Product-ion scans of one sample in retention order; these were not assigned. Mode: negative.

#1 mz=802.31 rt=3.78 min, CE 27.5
769.08; 100%
786.68; 75%
757.77; 62%
768.46; 53%
791.18; 32%
764.46; 24%
776.07; 22%
753.53; 20%
775.34; 19%
779.74; 17%

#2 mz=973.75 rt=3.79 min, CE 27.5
750.21; 100%
778.21; 91%
779.14; 75%
714.58; 32%
873.73; 28%
743.12; 20%
827.14; 18%
836.12; 14%
728.40; 13%
751.06; 12%

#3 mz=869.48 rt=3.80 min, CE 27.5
738.38; 100%
739.41; 37%
659.53; 4%
618.39; 3%
694.42; 3%
522.36; 3%
528.35; 2%
619.44; 2%
461.29; 2%
695.44; 1%

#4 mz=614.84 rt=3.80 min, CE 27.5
581.66; 100%
599.39; 45%
603.84; 11%
570.69; 11%
577.02; 10%
601.33; 8%
423.40; 5%
600.24; 4%
598.54; 4%
487.43; 3%

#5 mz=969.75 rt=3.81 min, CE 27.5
774.21; 100%
745.66; 73%
775.05; 28%
710.10; 25%
746.64; 21%
960.12; 18%
822.83; 17%
951.42; 12%
738.77; 12%
736.73; 12%

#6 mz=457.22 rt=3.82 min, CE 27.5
345.11; 100%
377.20; 92%
375.21; 58%
343.16; 21%
378.20; 20%
346.26; 19%
313.18; 18%
376.44; 18%
311.11; 6%
314.17; 3%

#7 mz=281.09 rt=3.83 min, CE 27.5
224.02; 100%
225.15; 12%
206.99; 2%
236.09; 2%
236.94; 2%
181.88; 2%
179.09; 1%

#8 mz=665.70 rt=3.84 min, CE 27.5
632.38; 100%
627.87; 10%
651.95; 9%
649.36; 4%
653.11; 4%
487.25; 4%
654.02; 3%
472.25; 2%
636.97; 2%
624.91; 1%

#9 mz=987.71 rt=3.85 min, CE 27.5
792.40; 100%
764.54; 68%
763.91; 62%
793.21; 53%
756.59; 28%
728.35; 20%
887.75; 19%
729.06; 17%
841.30; 17%
875.96; 15%

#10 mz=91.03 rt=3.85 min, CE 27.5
90.93; 100%
70.90; 10%
59.03; 6%
88.91; 5%

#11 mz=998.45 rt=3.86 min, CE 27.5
803.59; 100%
775.14; 80%
887.17; 37%
861.25; 36%
804.42; 19%
802.70; 18%
888.03; 17%
768.02; 15%
975.13; 13%
761.18; 11%

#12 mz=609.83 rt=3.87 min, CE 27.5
594.13; 100%
596.60; 82%
597.37; 70%
600.06; 57%
591.55; 42%
595.03; 24%
588.04; 20%
598.00; 17%
599.18; 13%
590.32; 12%

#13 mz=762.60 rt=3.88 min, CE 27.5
747.04; 100%
744.03; 77%
739.33; 38%
740.01; 26%
751.40; 22%
742.54; 19%
750.32; 18%
746.35; 9%
736.09; 8%
731.88; 6%

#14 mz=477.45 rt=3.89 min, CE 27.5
391.25; 100%
415.32; 78%
459.26; 55%
392.25; 20%
416.46; 14%
460.31; 12%
343.16; 4%
441.34; 3%
433.24; 3%
462.26; 2%

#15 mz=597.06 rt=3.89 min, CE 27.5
585.96; 100%
578.52; 27%
585.02; 26%
581.34; 13%
563.61; 9%
573.95; 8%
423.34; 8%
580.28; 4%
577.55; 4%
552.63; 3%

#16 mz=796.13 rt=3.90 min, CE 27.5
785.99; 100%
765.41; 82%
780.27; 81%
781.26; 65%
775.37; 64%
756.06; 63%
771.35; 55%
755.28; 43%
779.66; 34%
781.98; 24%

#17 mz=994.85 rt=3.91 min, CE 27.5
635.23; 100%
963.62; 93%
970.83; 92%
976.50; 83%
605.25; 73%
972.84; 68%
980.20; 56%
979.39; 53%
575.38; 49%
977.45; 36%

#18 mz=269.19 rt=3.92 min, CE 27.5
225.08; 100%
181.14; 2%

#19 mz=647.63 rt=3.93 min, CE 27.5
635.67; 100%
631.29; 32%
634.22; 15%
607.03; 10%
599.66; 10%
614.19; 9%
628.26; 9%
592.25; 7%
609.95; 7%
614.88; 7%

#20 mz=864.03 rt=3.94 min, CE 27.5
847.91; 100%
853.63; 38%
837.79; 33%
841.96; 22%
819.61; 17%
843.95; 12%
842.85; 11%
846.26; 11%
851.55; 10%
813.15; 10%

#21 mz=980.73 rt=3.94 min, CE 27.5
785.68; 100%
757.14; 79%
721.76; 32%
784.63; 20%
786.53; 19%
880.73; 18%
750.20; 17%
843.16; 15%
758.06; 11%
834.28; 9%

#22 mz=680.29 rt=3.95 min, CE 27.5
669.38; 100%
661.66; 11%
668.69; 10%
423.40; 3%
662.41; 2%
664.75; 2%

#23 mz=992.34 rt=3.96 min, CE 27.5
796.59; 100%
768.76; 46%
767.98; 42%
854.24; 31%
797.52; 25%
732.68; 19%
795.62; 17%
855.11; 12%
761.17; 11%
764.32; 11%

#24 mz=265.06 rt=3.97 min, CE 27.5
108.94; 100%
246.11; 34%
220.67; 31%
171.00; 18%
247.20; 12%
109.85; 8%
178.97; 8%
218.24; 7%
194.02; 7%
244.08; 7%

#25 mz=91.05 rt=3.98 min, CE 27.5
90.93; 100%
70.97; 7%
58.94; 6%
88.88; 2%

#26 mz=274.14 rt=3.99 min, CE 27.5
230.08; 100%
231.21; 12%
200.09; 12%
229.13; 3%
200.99; 1%

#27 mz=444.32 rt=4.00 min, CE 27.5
400.15; 100%
426.24; 87%
315.26; 72%
314.23; 46%
401.36; 30%
382.15; 26%
145.98; 26%
385.01; 25%
225.08; 21%
427.26; 20%

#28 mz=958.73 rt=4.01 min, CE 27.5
943.67; 100%
936.67; 94%
921.86; 58%
944.48; 31%
912.74; 23%
935.34; 18%
934.45; 18%
937.56; 16%
928.32; 13%
747.67; 11%

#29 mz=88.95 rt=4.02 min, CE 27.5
88.93; 100%

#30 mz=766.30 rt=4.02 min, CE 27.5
751.58; 100%
756.39; 97%
735.76; 67%
725.74; 64%
741.73; 63%
746.37; 39%
745.50; 34%
750.37; 32%
729.68; 17%
752.60; 15%

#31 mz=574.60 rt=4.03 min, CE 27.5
563.67; 100%
410.51; 2%
530.66; 1%
556.75; 1%

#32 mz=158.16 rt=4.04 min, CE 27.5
158.33; 100%
113.03; 1%
139.18; 1%
125.16; 1%
76.89; 1%
140.10; 1%
85.12; 1%
95.02; 1%
87.09; 1%

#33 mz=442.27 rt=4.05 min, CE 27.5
424.20; 100%
146.04; 36%
313.21; 33%
269.17; 24%
127.88; 20%
398.23; 17%
425.23; 13%
203.13; 12%
397.14; 12%
399.33; 10%

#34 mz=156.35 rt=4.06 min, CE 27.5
156.32; 100%
137.17; 1%
111.04; 1%
138.03; 1%
100.98; 1%
112.07; 1%
125.10; 1%
127.93; 1%
113.01; 1%
127.02; 1%

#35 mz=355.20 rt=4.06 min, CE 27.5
311.14; 100%
237.04; 28%
193.06; 6%
267.23; 3%
240.07; 1%

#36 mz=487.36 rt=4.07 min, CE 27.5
469.33; 100%
324.23; 84%
443.14; 74%
455.39; 59%
470.35; 57%
425.23; 33%
442.30; 32%
323.31; 25%
359.45; 23%
166.98; 23%

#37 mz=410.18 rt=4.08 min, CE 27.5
392.18; 100%
281.14; 84%
128.08; 19%
366.19; 16%
393.28; 15%
282.33; 12%
367.32; 1%
364.89; 1%
145.99; 1%

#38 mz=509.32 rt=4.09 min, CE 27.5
491.21; 100%
389.25; 27%
492.31; 27%
473.24; 13%
390.45; 8%
474.40; 5%
508.99; 3%
447.21; 2%
464.21; 1%

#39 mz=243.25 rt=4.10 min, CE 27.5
78.95; 100%
225.14; 7%
199.09; 7%
226.56; 4%
198.04; 4%
180.94; 4%
200.05; 3%
212.78; 2%
209.95; 2%
197.14; 1%

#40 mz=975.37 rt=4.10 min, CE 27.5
487.32; 100%
567.29; 34%
549.25; 1%

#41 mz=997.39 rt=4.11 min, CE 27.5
589.20; 100%
509.30; 23%
571.28; 3%
979.51; 2%
491.40; 1%

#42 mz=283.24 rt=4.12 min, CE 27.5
221.17; 100%
265.16; 63%
222.22; 14%
266.18; 10%
239.19; 1%

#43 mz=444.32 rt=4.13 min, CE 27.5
400.21; 100%
426.22; 38%
314.18; 24%
401.29; 21%
224.93; 18%
315.27; 11%
382.22; 9%
425.48; 8%
427.29; 8%
145.99; 7%

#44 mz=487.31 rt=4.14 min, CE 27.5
469.41; 100%
324.16; 73%
470.14; 62%
443.37; 57%
468.21; 56%
323.19; 55%
442.47; 44%
425.20; 41%
444.27; 41%
418.20; 24%

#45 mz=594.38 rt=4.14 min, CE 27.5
576.21; 100%
496.24; 52%
514.27; 34%
577.28; 27%
497.41; 13%
515.44; 10%
528.36; 3%
478.25; 3%

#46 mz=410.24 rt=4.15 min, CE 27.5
392.20; 100%
281.13; 91%
393.26; 20%
128.02; 19%
366.23; 16%
282.31; 11%
305.31; 5%
391.17; 3%
367.43; 2%
335.07; 1%

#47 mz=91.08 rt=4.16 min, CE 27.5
91.02; 100%
70.99; 9%
59.01; 4%
89.08; 3%

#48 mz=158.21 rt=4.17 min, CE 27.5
158.15; 100%
113.00; 4%
139.07; 3%
140.85; 1%
127.05; 1%
111.85; 1%
114.01; 1%
58.98; 1%

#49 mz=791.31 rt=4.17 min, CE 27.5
766.70; 100%
776.58; 43%
770.69; 4%
775.60; 3%
756.96; 1%
768.99; 1%

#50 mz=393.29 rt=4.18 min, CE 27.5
313.30; 100%
314.36; 19%
376.18; 3%
374.08; 3%
375.29; 2%

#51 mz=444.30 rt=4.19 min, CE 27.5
426.20; 100%
315.25; 56%
400.35; 52%
128.01; 36%
427.19; 29%
146.02; 23%
314.45; 22%
414.25; 20%
271.24; 19%
425.60; 19%

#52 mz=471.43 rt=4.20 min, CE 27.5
396.29; 100%
427.28; 52%
409.26; 44%
453.36; 44%
352.27; 29%
356.29; 27%
397.38; 23%
454.30; 14%
428.31; 12%
410.35; 10%

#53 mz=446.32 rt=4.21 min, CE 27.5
428.17; 100%
402.31; 38%
273.21; 23%
429.31; 20%
127.99; 17%
317.30; 12%
146.01; 10%
403.33; 10%
401.32; 5%
407.09; 5%

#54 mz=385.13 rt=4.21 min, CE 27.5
305.13; 100%
306.11; 18%
340.28; 2%

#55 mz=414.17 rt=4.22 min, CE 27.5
396.29; 100%
352.33; 63%
339.26; 56%
370.33; 38%
397.28; 22%
353.32; 14%
321.19; 14%
355.07; 13%
340.30; 11%
277.20; 9%

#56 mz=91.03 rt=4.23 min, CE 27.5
91.01; 100%
59.00; 9%
71.00; 8%
88.98; 4%

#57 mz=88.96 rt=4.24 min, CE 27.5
88.91; 100%
87.97; 3%

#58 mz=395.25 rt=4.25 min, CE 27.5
350.36; 100%
377.19; 80%
351.91; 60%
378.25; 56%
368.47; 52%
351.08; 35%
153.59; 23%
264.01; 19%
333.31; 16%
276.04; 15%

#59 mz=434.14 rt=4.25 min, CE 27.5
390.22; 100%
416.16; 3%
391.12; 3%
389.18; 2%
405.21; 2%
415.05; 1%
150.92; 1%
417.16; 1%
214.07; 1%
401.18; 1%

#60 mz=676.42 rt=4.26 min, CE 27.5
662.28; 100%
661.62; 65%
651.92; 27%
656.29; 10%
646.23; 8%
659.24; 4%
657.28; 4%
644.62; 3%
666.54; 3%
652.79; 3%

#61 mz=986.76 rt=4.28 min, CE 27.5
971.67; 100%
949.72; 87%
964.60; 68%
965.38; 48%
956.25; 34%
972.64; 34%
940.81; 33%
950.55; 32%
963.23; 22%
804.15; 15%

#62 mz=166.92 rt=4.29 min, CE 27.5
122.84; 100%
167.02; 10%
148.88; 9%
149.85; 4%
96.95; 2%
135.98; 2%
151.88; 2%
150.91; 1%

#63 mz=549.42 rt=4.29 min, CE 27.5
463.37; 100%
487.38; 74%
531.38; 53%
464.44; 24%
488.42; 23%
532.36; 17%
505.57; 3%
415.31; 3%
305.23; 2%
233.20; 2%

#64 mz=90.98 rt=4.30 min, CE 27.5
90.91; 100%
58.95; 6%
71.00; 6%
89.19; 5%

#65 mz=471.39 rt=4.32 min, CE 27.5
396.34; 100%
453.27; 53%
427.17; 49%
409.19; 47%
352.35; 29%
397.41; 24%
356.34; 22%
410.39; 16%
428.30; 12%
454.34; 11%

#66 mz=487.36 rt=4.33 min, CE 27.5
361.21; 100%
470.20; 53%
442.11; 48%
468.18; 45%
383.28; 44%
464.50; 33%
345.29; 29%
469.31; 28%
443.31; 27%
444.28; 21%

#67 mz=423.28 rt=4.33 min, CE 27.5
405.13; 100%
154.04; 53%
404.43; 33%
392.43; 24%
378.12; 22%
379.16; 18%
407.21; 17%
263.02; 11%
380.31; 11%
423.23; 10%

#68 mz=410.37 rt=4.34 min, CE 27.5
281.17; 100%
127.95; 52%
366.12; 23%
282.15; 15%
392.24; 14%
153.96; 7%
252.09; 5%
365.06; 5%
391.26; 5%
367.13; 4%

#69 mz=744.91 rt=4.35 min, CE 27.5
734.88; 100%
735.55; 59%
703.69; 11%
709.58; 8%
699.48; 4%
697.01; 4%
669.45; 3%
732.94; 3%
698.17; 3%
491.34; 2%

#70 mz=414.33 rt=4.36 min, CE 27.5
396.24; 100%
339.30; 83%
355.11; 56%
370.16; 42%
352.34; 35%
397.23; 34%
340.29; 17%
371.23; 16%
338.20; 13%
321.26; 12%

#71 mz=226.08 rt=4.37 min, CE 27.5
184.06; 100%
182.09; 6%
185.08; 5%
167.10; 3%
181.16; 3%
207.14; 2%
83.04; 2%

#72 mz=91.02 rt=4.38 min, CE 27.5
90.91; 100%
70.98; 7%
58.91; 4%
88.97; 4%

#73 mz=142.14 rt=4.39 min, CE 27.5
142.04; 100%
100.88; 6%
127.07; 3%
97.05; 2%
99.05; 2%
113.28; 2%
70.87; 2%
133.22; 2%
122.99; 2%
114.02; 1%

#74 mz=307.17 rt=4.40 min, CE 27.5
259.13; 100%
261.12; 93%
262.12; 25%
260.18; 18%
263.04; 10%
289.00; 8%
279.15; 7%
233.13; 6%
257.17; 4%
245.21; 4%

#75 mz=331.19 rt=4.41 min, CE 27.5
287.22; 100%
269.15; 64%
243.17; 35%
313.24; 33%
162.02; 26%
288.29; 20%
270.06; 12%
189.03; 8%
314.22; 8%
253.15; 5%

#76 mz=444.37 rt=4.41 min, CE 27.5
426.21; 100%
400.24; 76%
427.23; 70%
146.02; 67%
271.17; 54%
127.97; 43%
315.20; 37%
425.29; 27%
401.38; 25%
384.99; 23%

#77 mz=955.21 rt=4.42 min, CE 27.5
937.73; 100%
931.76; 19%
928.85; 14%
934.45; 13%
940.31; 7%
933.81; 6%
923.13; 5%
941.01; 3%
932.47; 3%
939.06; 2%

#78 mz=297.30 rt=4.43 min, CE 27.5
235.17; 100%
279.21; 63%
280.52; 17%
236.23; 15%
278.07; 8%
281.25; 7%
253.32; 5%
238.08; 2%
182.93; 2%
252.46; 2%

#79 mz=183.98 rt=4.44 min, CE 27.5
139.10; 100%
88.95; 69%
164.95; 55%
138.46; 15%
183.98; 12%
150.98; 10%
140.07; 10%
155.06; 9%
57.01; 9%
109.03; 9%

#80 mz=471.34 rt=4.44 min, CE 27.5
453.19; 100%
426.80; 72%
428.08; 39%
153.93; 30%
341.25; 21%
384.74; 12%
342.80; 11%
445.21; 10%
448.81; 10%
454.08; 10%

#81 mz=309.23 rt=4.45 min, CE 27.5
247.17; 100%
291.18; 60%
248.16; 16%
292.30; 11%
265.19; 5%
273.22; 1%

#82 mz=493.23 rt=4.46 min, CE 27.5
475.20; 100%
476.27; 45%
373.45; 29%
448.16; 11%
449.27; 8%
460.35; 5%
493.27; 4%
397.43; 3%
461.33; 3%
463.03; 3%

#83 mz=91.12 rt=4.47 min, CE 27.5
91.01; 100%
70.90; 10%
88.96; 7%
58.99; 4%

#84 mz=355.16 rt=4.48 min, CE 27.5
311.14; 100%
162.05; 43%
192.99; 4%
312.32; 3%
162.97; 3%
237.03; 3%
337.10; 2%
336.18; 2%
338.31; 2%
323.22; 2%

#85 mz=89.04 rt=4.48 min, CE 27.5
88.86; 100%
61.09; 1%
58.92; 1%

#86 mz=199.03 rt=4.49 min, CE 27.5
181.08; 100%
199.12; 67%
155.04; 56%
167.02; 42%
99.08; 25%
165.85; 16%
137.09; 12%
153.13; 11%
154.15; 11%
182.15; 10%

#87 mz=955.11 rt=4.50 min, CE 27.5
937.48; 100%
928.66; 19%
933.80; 17%
940.21; 12%
931.20; 9%
931.86; 9%
922.97; 5%
936.18; 3%
929.70; 2%
938.36; 2%

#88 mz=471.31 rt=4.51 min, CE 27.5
453.31; 100%
426.41; 23%
427.24; 13%
454.44; 12%
452.22; 10%
195.04; 9%
428.31; 8%
353.50; 7%
397.26; 5%
438.16; 5%

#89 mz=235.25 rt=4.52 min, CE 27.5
78.96; 100%
220.26; 37%
191.03; 17%
191.95; 8%
190.08; 7%
217.19; 6%
178.01; 6%
177.16; 6%
207.03; 5%
181.10; 4%

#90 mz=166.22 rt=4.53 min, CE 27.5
157.25; 100%
148.97; 97%
136.98; 41%
166.05; 38%
120.97; 34%
122.84; 31%
151.07; 12%
149.99; 12%
135.69; 9%
96.98; 6%

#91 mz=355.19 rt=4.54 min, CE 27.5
311.18; 100%
337.17; 96%
309.15; 77%
307.19; 73%
310.27; 62%
312.27; 31%
338.16; 21%
229.21; 20%
305.18; 19%
308.19; 19%

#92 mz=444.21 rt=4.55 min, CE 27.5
426.23; 100%
400.28; 90%
145.97; 44%
314.36; 33%
127.99; 31%
315.32; 25%
401.31; 23%
271.28; 20%
427.26; 19%
225.04; 16%

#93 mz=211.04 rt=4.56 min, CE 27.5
154.01; 100%
167.07; 45%
148.06; 1%
192.01; 1%

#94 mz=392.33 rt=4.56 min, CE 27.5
348.21; 100%
274.26; 36%
349.31; 22%
318.15; 20%
275.32; 6%
319.24; 4%
374.15; 3%
292.14; 3%
376.04; 2%
359.14; 2%

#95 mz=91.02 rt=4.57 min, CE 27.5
90.89; 100%
71.00; 6%
58.97; 4%
88.94; 4%

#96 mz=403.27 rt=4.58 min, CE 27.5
223.17; 100%
385.08; 20%
384.19; 14%
178.93; 14%
358.24; 12%
143.08; 11%
224.28; 11%
371.64; 10%
359.40; 9%
341.01; 7%

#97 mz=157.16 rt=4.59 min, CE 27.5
157.02; 100%
113.10; 2%
139.10; 1%
124.92; 1%

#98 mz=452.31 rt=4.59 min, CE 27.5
154.07; 100%
297.25; 36%
433.47; 5%
407.65; 3%
435.23; 2%
434.31; 2%
225.10; 2%
136.03; 1%
136.92; 1%
331.10; 1%

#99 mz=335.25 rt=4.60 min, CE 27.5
294.92; 100%
275.20; 23%
317.27; 22%
290.11; 21%
273.19; 19%
316.11; 18%
187.12; 15%
291.24; 12%
257.20; 11%
272.31; 10%

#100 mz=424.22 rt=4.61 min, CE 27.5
153.92; 100%
406.29; 5%
381.10; 5%
380.03; 4%
379.21; 4%
306.25; 3%
407.10; 3%
317.27; 3%
405.42; 3%
136.97; 3%

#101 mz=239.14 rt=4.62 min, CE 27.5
221.10; 100%
128.96; 76%
195.15; 6%
155.00; 3%
177.08; 3%
83.00; 3%
222.14; 3%
137.02; 3%
111.05; 2%
223.11; 2%

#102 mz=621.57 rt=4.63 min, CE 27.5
535.47; 100%
559.46; 68%
603.46; 45%
536.38; 25%
560.50; 21%
604.57; 17%
577.24; 3%
305.12; 2%
377.28; 2%
578.36; 1%

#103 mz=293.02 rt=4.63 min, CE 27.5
236.10; 100%
221.15; 24%

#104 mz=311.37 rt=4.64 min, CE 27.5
249.16; 100%
293.14; 48%
250.29; 19%
294.14; 9%
267.23; 2%
291.23; 1%
247.29; 1%

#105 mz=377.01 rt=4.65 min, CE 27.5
315.09; 100%
358.84; 9%
314.41; 7%
293.16; 5%
360.16; 2%

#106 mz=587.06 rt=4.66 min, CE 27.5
293.18; 100%
236.10; 49%
291.16; 43%
292.09; 42%
221.02; 21%
569.29; 8%
333.24; 6%
294.30; 6%
542.15; 5%
496.36; 5%

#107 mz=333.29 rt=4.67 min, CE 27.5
287.21; 100%
285.12; 63%
288.22; 19%
286.30; 16%
205.04; 11%
283.16; 5%
315.25; 4%
259.29; 4%
203.14; 4%
217.00; 4%

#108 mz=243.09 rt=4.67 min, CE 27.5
125.03; 100%
169.00; 22%
187.10; 1%

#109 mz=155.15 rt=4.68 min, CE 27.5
155.11; 100%
136.93; 56%
111.02; 18%
127.01; 16%
100.88; 11%
125.05; 11%
135.90; 9%
126.03; 6%
93.15; 6%
112.93; 5%

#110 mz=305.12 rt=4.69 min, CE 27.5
277.03; 100%
278.12; 22%
263.05; 5%
261.22; 4%
251.07; 4%
249.03; 4%
250.05; 3%
305.12; 3%
183.01; 1%
264.12; 1%

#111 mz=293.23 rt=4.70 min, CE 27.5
236.10; 100%
221.25; 36%
193.07; 29%
249.13; 28%
194.19; 2%
264.16; 2%
250.12; 2%
275.11; 1%
237.01; 1%

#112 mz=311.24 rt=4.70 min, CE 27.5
249.22; 100%
293.15; 49%
250.23; 19%
294.25; 9%
267.16; 2%
171.15; 2%
268.12; 2%

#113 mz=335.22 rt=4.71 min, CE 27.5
273.17; 100%
317.21; 70%
291.21; 18%
274.34; 18%
318.29; 14%
294.90; 9%
271.24; 6%
299.18; 6%
292.36; 4%
239.17; 2%

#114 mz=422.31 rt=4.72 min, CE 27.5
316.12; 100%
256.14; 46%
123.97; 38%
231.98; 20%
203.04; 18%
317.23; 16%
406.23; 9%
378.03; 8%
257.16; 8%
150.99; 6%

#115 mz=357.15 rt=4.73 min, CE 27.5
314.19; 100%
313.42; 20%
339.07; 16%
297.23; 6%
312.40; 5%
295.13; 3%
340.14; 3%
315.30; 3%
311.11; 2%
309.32; 2%

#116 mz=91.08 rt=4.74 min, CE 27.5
90.94; 100%
71.02; 7%
89.03; 5%
58.92; 4%

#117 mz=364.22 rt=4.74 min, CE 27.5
320.24; 100%
246.17; 91%
290.06; 14%
321.35; 12%
319.16; 11%
291.20; 10%
247.25; 9%
264.34; 4%
217.28; 4%
345.17; 3%

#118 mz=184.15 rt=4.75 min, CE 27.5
88.93; 100%
138.91; 91%
165.07; 69%
167.05; 30%
141.15; 28%
139.85; 24%
124.96; 16%
97.00; 16%
153.16; 15%
183.86; 11%

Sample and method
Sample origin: Rattus norvegicus
Mass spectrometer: Thermo Q Exactive Orbitrap
Study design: Study of cerebral metabolite pools in rat brain after acute cocaine injection and after withdrawal following repeated cocaine, compared with controls.
Method: negative mode, reversed phase C18-PFP
Material: brain tissue
Sample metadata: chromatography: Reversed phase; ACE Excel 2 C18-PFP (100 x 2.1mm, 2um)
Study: Cocaine administration and withdrawal
